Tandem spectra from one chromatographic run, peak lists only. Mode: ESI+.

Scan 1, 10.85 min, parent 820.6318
* 128.114,"2"
* 149.109,"1"
* 181.028,"1"
* 184.046,"1"
* 197.159,"1"
* 258.136,"1"
* 327.180,"1"
* 348.135,"2"
* 349.134,"1"
* 384.355,"1"
* 404.201,"1"
* 586.523,"3"
* 587.526,"1"
* 613.422,"1"
* 613.553,"1"
* 634.731,"1"
* 635.536,"2"
* 640.565,"1"
* 688.533,"1"
* 705.449,"1"
* 754.620,"1"
* 759.532,"3"
* 760.531,"2"
* 761.546,"1"
* 765.533,"1"
* 817.598,"3"
* 817.654,"2"
* 818.110,"1"
* 818.610,"5"
* 818.678,"4"
* 820.634,"100"

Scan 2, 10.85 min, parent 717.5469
* 333.192,"3"
* 349.188,"100"
* 350.190,"17"
* 369.338,"7"
* 714.023,"7"
* 714.533,"16"
* 715.031,"13"
* 715.548,"17"
* 716.039,"3"
* 717.546,"100"

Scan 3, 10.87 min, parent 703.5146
* 286.129,"1"
* 304.144,"1"
* 322.158,"1"
* 350.148,"1"
* 434.283,"1"
* 461.247,"1"
* 462.282,"1"
* 479.257,"3"
* 480.259,"1"
* 517.310,"1"
* 591.388,"17"
* 592.388,"7"
* 593.389,"1"
* 647.450,"1"
* 701.478,"1"
* 701.534,"2"
* 703.514,"100"

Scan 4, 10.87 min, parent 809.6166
* 527.354,"1"
* 806.624,"1"
* 807.658,"1"
* 809.617,"100"

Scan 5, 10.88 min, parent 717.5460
* 135.090,"4"
* 147.091,"3"
* 149.104,"3"
* 161.107,"5"
* 349.189,"92"
* 350.189,"19"
* 351.198,"3"
* 369.344,"7"
* 370.353,"3"
* 714.021,"7"
* 714.530,"15"
* 715.030,"13"
* 715.549,"11"
* 716.043,"3"
* 717.545,"100"

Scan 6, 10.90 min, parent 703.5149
* 97.067,"1"
* 161.106,"1"
* 226.933,"1"
* 293.088,"1"
* 294.086,"1"
* 367.133,"1"
* 383.356,"1"
* 416.252,"1"
* 417.260,"1"
* 461.243,"1"
* 479.259,"3"
* 480.262,"1"
* 591.387,"15"
* 592.390,"6"
* 593.397,"1"
* 648.452,"1"
* 700.564,"1"
* 701.533,"5"
* 703.515,"100"

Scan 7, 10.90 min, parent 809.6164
* 226.930,"1"
* 527.355,"2"
* 583.252,"1"
* 806.583,"1"
* 806.631,"1"
* 806.706,"1"
* 807.615,"1"
* 807.721,"1"
* 809.615,"100"

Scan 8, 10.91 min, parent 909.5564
* 511.239,"3"
* 537.223,"25"
* 538.226,"10"
* 555.236,"18"
* 556.238,"8"
* 572.237,"3"
* 581.214,"12"
* 582.225,"7"
* 587.261,"11"
* 588.266,"7"
* 613.243,"19"
* 614.240,"6"
* 631.255,"100"
* 632.256,"41"
* 633.257,"9"
* 909.558,"86"

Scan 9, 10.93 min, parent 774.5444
* 104.075,"5"
* 120.935,"19"
* 121.073,"4"
* 145.971,"9"
* 149.105,"6"
* 159.092,"4"
* 163.984,"64"
* 181.994,"5"
* 184.052,"15"
* 203.151,"4"
* 227.162,"4"
* 307.285,"18"
* 308.289,"8"
* 347.180,"4"
* 365.256,"4"
* 387.240,"4"
* 414.266,"10"
* 445.262,"8"
* 463.219,"28"
* 464.217,"7"
* 611.539,"8"
* 612.544,"8"
* 633.521,"32"
* 634.526,"19"
* 635.523,"6"
* 651.530,"6"
* 652.539,"6"
* 731.499,"100"
* 732.500,"45"
* 733.508,"17"
* 734.503,"4"
* 771.556,"15"
* 771.619,"16"
* 772.072,"6"
* 772.577,"39"
* 774.544,"88"

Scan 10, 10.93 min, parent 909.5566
* 511.249,"6"
* 537.224,"26"
* 538.231,"15"
* 555.239,"27"
* 556.236,"9"
* 581.217,"17"
* 582.221,"6"
* 587.261,"24"
* 588.264,"6"
* 599.233,"5"
* 613.244,"20"
* 614.243,"7"
* 629.235,"4"
* 631.255,"99"
* 632.255,"51"
* 633.265,"15"
* 905.639,"4"
* 906.640,"4"
* 907.677,"5"
* 909.558,"100"

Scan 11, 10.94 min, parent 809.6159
* 128.112,"2"
* 184.051,"2"
* 203.159,"2"
* 345.152,"2"
* 529.477,"2"
* 583.250,"6"
* 685.460,"3"
* 723.008,"2"
* 738.589,"4"
* 741.604,"2"
* 743.555,"3"
* 806.604,"7"
* 806.709,"4"
* 807.622,"5"
* 807.708,"4"
* 809.615,"100"

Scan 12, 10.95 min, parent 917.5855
* 503.239,"7"
* 504.242,"2"
* 521.254,"6"
* 551.266,"3"
* 552.273,"12"
* 553.278,"5"
* 565.242,"10"
* 566.244,"5"
* 579.259,"36"
* 580.265,"15"
* 581.266,"3"
* 606.246,"8"
* 607.256,"23"
* 608.257,"11"
* 609.263,"2"
* 621.274,"2"
* 639.282,"65"
* 640.287,"31"
* 641.288,"6"
* 799.557,"11"
* 800.558,"4"
* 858.570,"3"
* 859.566,"2"
* 885.560,"46"
* 886.559,"29"
* 887.567,"10"
* 888.568,"3"
* 917.586,"100"

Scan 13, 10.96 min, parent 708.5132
* 439.197,"16"
* 440.202,"3"
* 495.261,"89"
* 496.268,"25"
* 497.270,"6"
* 551.327,"99"
* 552.330,"31"
* 553.330,"4"
* 607.390,"100"
* 608.395,"46"
* 609.396,"10"
* 663.455,"85"
* 664.458,"45"
* 665.462,"9"
* 705.512,"5"
* 705.558,"4"
* 708.517,"5"

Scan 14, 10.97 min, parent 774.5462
* 79.017,"6"
* 95.052,"6"
* 104.075,"12"
* 109.069,"7"
* 110.041,"5"
* 111.060,"14"
* 120.936,"34"
* 121.071,"7"
* 133.074,"8"
* 145.968,"11"
* 163.984,"59"
* 176.965,"5"
* 184.051,"18"
* 226.933,"5"
* 307.287,"32"
* 414.268,"13"
* 445.262,"7"
* 456.398,"5"
* 463.216,"27"
* 464.220,"9"
* 506.260,"5"
* 611.539,"11"
* 633.521,"32"
* 634.526,"24"
* 635.528,"7"
* 639.494,"6"
* 651.524,"9"
* 731.502,"100"
* 732.506,"55"
* 733.523,"12"
* 771.562,"10"
* 771.627,"17"
* 772.056,"8"
* 772.572,"48"
* 772.623,"17"
* 774.545,"94"

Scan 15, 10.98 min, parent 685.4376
* 685.437,"100"

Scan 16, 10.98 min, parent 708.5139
* 439.198,"14"
* 440.202,"4"
* 495.263,"84"
* 496.266,"24"
* 497.268,"5"
* 551.327,"100"
* 552.330,"38"
* 553.333,"6"
* 607.391,"98"
* 608.394,"44"
* 609.396,"8"
* 663.454,"82"
* 664.458,"34"
* 665.462,"7"

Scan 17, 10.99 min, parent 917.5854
* 503.243,"9"
* 504.247,"3"
* 521.254,"8"
* 551.262,"2"
* 552.272,"17"
* 553.274,"5"
* 565.243,"12"
* 566.244,"5"
* 579.260,"44"
* 580.262,"20"
* 581.263,"5"
* 606.249,"7"
* 607.255,"26"
* 608.258,"10"
* 609.267,"2"
* 638.274,"4"
* 639.282,"74"
* 640.286,"30"
* 641.288,"5"
* 799.558,"8"
* 800.558,"6"
* 858.573,"4"
* 859.582,"3"
* 885.560,"37"
* 886.562,"24"
* 887.568,"9"
* 888.570,"2"
* 917.586,"100"

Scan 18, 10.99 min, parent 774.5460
* 95.051,"5"
* 104.075,"11"
* 110.040,"17"
* 111.059,"13"
* 115.058,"7"
* 119.059,"3"
* 120.937,"28"
* 145.970,"9"
* 146.975,"5"
* 163.984,"49"
* 176.968,"5"
* 184.050,"19"
* 203.165,"4"
* 226.931,"4"
* 307.286,"17"
* 308.291,"7"
* 389.254,"5"
* 427.259,"4"
* 463.216,"18"
* 464.225,"4"
* 609.485,"3"
* 611.539,"11"
* 633.523,"38"
* 634.524,"20"
* 635.516,"4"
* 639.502,"7"
* 731.505,"81"
* 732.504,"36"
* 733.504,"12"
* 749.440,"4"
* 771.556,"7"
* 771.604,"11"
* 772.074,"4"
* 772.578,"35"
* 772.688,"4"
* 774.544,"100"

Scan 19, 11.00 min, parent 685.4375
* 685.438,"100"

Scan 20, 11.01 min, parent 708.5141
* 439.197,"14"
* 440.199,"3"
* 495.263,"82"
* 496.266,"27"
* 497.267,"4"
* 551.327,"96"
* 552.330,"37"
* 553.334,"6"
* 607.391,"100"
* 608.394,"39"
* 609.399,"8"
* 663.454,"73"
* 664.458,"37"
* 665.461,"9"

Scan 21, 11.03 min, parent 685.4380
* 685.438,"100"

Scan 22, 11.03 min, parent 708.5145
* 439.199,"17"
* 440.202,"6"
* 495.262,"88"
* 496.267,"32"
* 497.269,"4"
* 551.326,"100"
* 552.330,"37"
* 553.332,"7"
* 607.391,"90"
* 608.394,"41"
* 609.397,"7"
* 663.455,"66"
* 664.459,"33"
* 665.464,"8"

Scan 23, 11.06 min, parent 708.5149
* 383.131,"4"
* 439.202,"11"
* 440.202,"7"
* 495.263,"94"
* 496.266,"31"
* 497.273,"7"
* 551.328,"100"
* 552.330,"41"
* 553.332,"9"
* 607.390,"86"
* 608.395,"42"
* 609.399,"11"
* 639.497,"5"
* 640.500,"5"
* 663.456,"81"
* 664.457,"40"
* 665.459,"7"
* 705.544,"3"

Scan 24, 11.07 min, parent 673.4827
* 293.122,"100"
* 294.126,"17"
* 673.482,"73"

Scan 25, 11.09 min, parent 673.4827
* 147.091,"4"
* 161.107,"3"
* 293.122,"100"
* 294.125,"12"
* 381.343,"5"
* 606.547,"6"
* 670.556,"3"
* 673.483,"57"

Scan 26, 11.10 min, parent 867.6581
* 591.258,"1"
* 796.529,"8"
* 797.534,"5"
* 798.520,"1"
* 804.605,"1"
* 865.567,"1"
* 865.701,"1"
* 867.658,"100"

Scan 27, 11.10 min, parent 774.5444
* 97.067,"8"
* 107.053,"6"
* 109.068,"5"
* 120.936,"33"
* 121.076,"6"
* 145.971,"7"
* 147.089,"6"
* 159.091,"6"
* 163.983,"100"
* 164.986,"5"
* 176.966,"5"
* 184.049,"15"
* 203.160,"6"
* 247.223,"5"
* 307.287,"28"
* 308.289,"9"
* 363.202,"5"
* 365.256,"6"
* 371.245,"5"
* 387.236,"5"
* 463.217,"18"
* 464.218,"8"
* 611.532,"6"
* 612.547,"8"
* 633.519,"33"
* 634.525,"20"
* 639.491,"6"
* 651.532,"11"
* 731.499,"99"
* 732.503,"61"
* 733.509,"12"
* 771.569,"11"
* 771.614,"15"
* 772.571,"37"
* 772.690,"6"
* 774.544,"91"

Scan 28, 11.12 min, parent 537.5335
* 281.279,"17"
* 282.265,"100"
* 283.270,"22"
* 299.292,"23"
* 300.296,"4"

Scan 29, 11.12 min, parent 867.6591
* 104.075,"1"
* 167.956,"1"
* 329.151,"1"
* 586.394,"1"
* 731.551,"1"
* 796.531,"8"
* 797.529,"7"
* 798.534,"1"
* 798.587,"1"
* 803.601,"1"
* 864.575,"1"
* 864.682,"1"
* 865.693,"1"
* 867.660,"100"

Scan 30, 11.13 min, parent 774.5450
* 97.033,"5"
* 104.076,"7"
* 115.052,"5"
* 120.935,"23"
* 121.073,"4"
* 123.090,"8"
* 129.041,"4"
* 132.073,"7"
* 145.973,"8"
* 149.106,"10"
* 163.983,"69"
* 176.968,"10"
* 184.049,"18"
* 185.059,"5"
* 201.142,"5"
* 203.159,"8"
* 307.287,"20"
* 308.291,"9"
* 329.238,"6"
* 389.256,"10"
* 427.248,"7"
* 463.217,"31"
* 464.214,"11"
* 611.546,"11"
* 612.537,"6"
* 633.523,"50"
* 634.524,"24"
* 651.525,"8"
* 652.533,"6"
* 731.499,"100"
* 732.507,"44"
* 733.502,"14"
* 771.563,"15"
* 771.620,"20"
* 772.575,"64"
* 774.545,"96"

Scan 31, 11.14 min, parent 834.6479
* 831.118,"1"
* 834.648,"100"

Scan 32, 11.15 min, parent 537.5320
* 264.253,"3"
* 281.281,"19"
* 282.265,"100"
* 283.268,"19"
* 299.293,"22"
* 300.296,"4"
* 537.530,"3"

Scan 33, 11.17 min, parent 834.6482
* 496.316,"1"
* 831.627,"1"
* 834.648,"100"

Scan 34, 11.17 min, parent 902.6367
* 834.646,"100"
* 835.651,"52"
* 836.652,"17"
* 837.656,"5"
* 856.630,"3"

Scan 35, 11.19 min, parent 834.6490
* 831.120,"1"
* 831.615,"1"
* 834.649,"100"

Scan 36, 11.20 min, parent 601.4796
* 169.083,"2"
* 219.189,"2"
* 226.936,"2"
* 344.288,"1"
* 345.228,"2"
* 349.270,"3"
* 355.172,"2"
* 377.298,"1"
* 598.531,"7"
* 599.453,"2"
* 599.500,"6"
* 601.482,"100"

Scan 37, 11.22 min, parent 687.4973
* 279.106,"100"
* 280.109,"14"
* 685.437,"25"
* 687.498,"100"

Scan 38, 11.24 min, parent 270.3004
* 81.035,"2"
* 83.050,"2"
* 100.079,"3"
* 102.095,"7"
* 107.054,"2"
* 156.150,"3"
* 174.067,"2"
* 186.199,"44"
* 187.199,"3"
* 226.232,"14"
* 227.234,"3"
* 230.126,"3"
* 268.246,"4"
* 270.300,"100"

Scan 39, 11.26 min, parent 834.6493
* 158.940,"2"
* 164.904,"1"
* 224.183,"1"
* 382.181,"1"
* 405.341,"1"
* 683.559,"1"
* 706.622,"2"
* 707.617,"1"
* 766.583,"1"
* 769.612,"1"
* 789.481,"1"
* 799.618,"1"
* 831.115,"5"
* 831.624,"4"
* 832.119,"1"
* 832.626,"2"
* 832.715,"1"
* 832.975,"1"
* 834.648,"100"

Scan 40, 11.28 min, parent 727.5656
* 147.086,"2"
* 161.107,"3"
* 315.180,"2"
* 319.176,"54"
* 320.181,"11"
* 321.177,"2"
* 333.196,"2"
* 349.185,"5"
* 383.359,"2"
* 588.532,"13"
* 589.536,"7"
* 590.533,"2"
* 685.438,"18"
* 686.445,"7"
* 724.567,"3"
* 725.569,"2"
* 727.565,"100"

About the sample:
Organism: Sarcophyton glaucum
Mass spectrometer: maXis
Study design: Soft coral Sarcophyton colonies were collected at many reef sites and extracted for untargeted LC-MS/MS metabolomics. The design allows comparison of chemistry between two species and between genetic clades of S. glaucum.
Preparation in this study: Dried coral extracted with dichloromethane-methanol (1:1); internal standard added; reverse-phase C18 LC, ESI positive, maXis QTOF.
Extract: dichloromethane-methanol (1:1)
Material: soft coral tissue, dried
Method: C18 reverse phase, ESI positive, maXis
Genotype: clade D
Latitude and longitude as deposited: 7.34 N, 134.43 E
Dataset: Sarcophyton coral samples from Palau
